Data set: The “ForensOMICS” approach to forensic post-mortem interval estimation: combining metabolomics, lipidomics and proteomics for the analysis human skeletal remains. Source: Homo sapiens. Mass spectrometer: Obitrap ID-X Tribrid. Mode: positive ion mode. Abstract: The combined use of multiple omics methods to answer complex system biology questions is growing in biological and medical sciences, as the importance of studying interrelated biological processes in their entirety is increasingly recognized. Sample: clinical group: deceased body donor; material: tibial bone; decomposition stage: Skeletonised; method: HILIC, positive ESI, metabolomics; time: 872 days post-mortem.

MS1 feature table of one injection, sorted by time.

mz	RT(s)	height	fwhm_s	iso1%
126.055	635	4.2e5	4	-
501.244	636	1.1e5	5	30
535.399	637	7.0e4	96	27
173.459	637	4.9e4	5	-
125.986	638	1.9e5	15	-
505.890	638	4.2e4	24	-
258.109	640	2.0e5	4	10
615.453	640	1.9e5	141	-
637.968	640	1.3e5	154	-
689.490	640	9.1e4	91	-
433.283	640	4.3e4	56	-
130.159	642	3.3e5	2	-
118.086	642	3.1e5	20	-
659.480	642	1.9e5	100	-
476.305	642	1.6e5	211	-
571.427	642	1.4e5	105	66
615.955	642	1.3e5	54	53
549.414	642	1.2e5	104	-
130.049	642	1.2e5	5	-
564.357	642	1.1e5	207	35
527.401	642	9.3e4	76	-
711.503	642	8.6e4	48	-
166.053	642	8.6e4	6	-
147.076	642	8.1e4	5	-
416.285	642	7.6e4	7	-
372.259	642	7.0e4	24	-
191.040	642	6.6e4	6	-
284.206	642	6.5e4	57	-
638.470	642	5.3e4	47	-
460.311	642	5.2e4	23	-
523.334	642	4.4e4	6	-
126.055	644	4.4e5	10	-
198.123	644	3.0e5	4	9
285.203	644	7.5e4	4	-
154.133	644	6.5e4	4	-
112.087	648	6.3e4	7	-
379.208	650	6.5e4	5	18
126.055	650	4.3e5	3	-
188.175	650	2.6e5	4	9
652.410	650	6.2e4	83	-
173.460	650	5.8e4	8	-
558.265	652	1.0e5	5	34
202.166	653	4.6e4	5	-
130.159	655	3.0e5	9	-
527.903	655	5.4e4	28	-
130.159	658	2.7e5	4	-
520.331	658	1.3e5	221	-
198.084	658	5.9e4	5	-
747.532	658	1.3e5	148	-
159.076	658	1.1e5	6	-
176.102	658	8.8e4	5	-
557.913	658	5.7e4	10	-
220.066	658	5.4e4	5	-
131.129	658	5.0e4	5	-
533.717	658	4.6e4	3	-
731.456	658	4.2e4	7	-
126.055	661	5.3e5	4	-
130.159	662	2.5e5	6	-
607.428	662	4.3e4	7	-
220.150	664	8.0e4	6	-
126.055	665	4.4e5	2	-
303.883	668	9.2e4	23	-
145.049	669	5.0e4	9	-
163.060	670	8.0e4	10	-
259.187	670	5.9e4	6	-
343.123	671	1.8e5	9	14
325.112	671	1.7e5	9	14
464.021	671	6.5e4	7	-
388.181	671	5.6e4	9	-
433.092	671	9.1e4	10	13
396.034	671	5.8e4	9	-
427.075	671	5.7e4	10	19
360.149	671	4.2e4	10	-
130.159	673	2.6e5	7	-
188.150	675	2.2e5	5	7
184.985	676	1.1e5	20	-
494.811	677	4.9e4	14	-
186.980	678	4.3e4	24	-
130.159	678	2.4e5	6	-
343.874	682	5.0e4	85	-
130.159	684	2.7e5	5	-
125.986	686	3.0e5	62	-
533.716	686	4.6e4	3	-
111.091	690	5.5e4	16	-
130.159	699	2.9e5	4	-
121.966	703	6.3e4	61	-
130.159	704	2.6e5	9	-
118.086	707	2.6e5	7	-
202.227	708	8.6e4	7	-
350.892	708	6.1e4	49	-
288.921	710	2.3e5	54	-
220.934	710	1.3e5	72	-
356.909	710	6.7e4	27	-
152.947	710	5.8e4	75	-
173.460	710	4.6e4	3	-
118.086	713	2.4e5	5	-
130.159	714	3.1e5	10	-
328.232	714	7.8e4	15	-
174.134	715	1.1e5	5	-
130.159	720	2.7e5	6	-
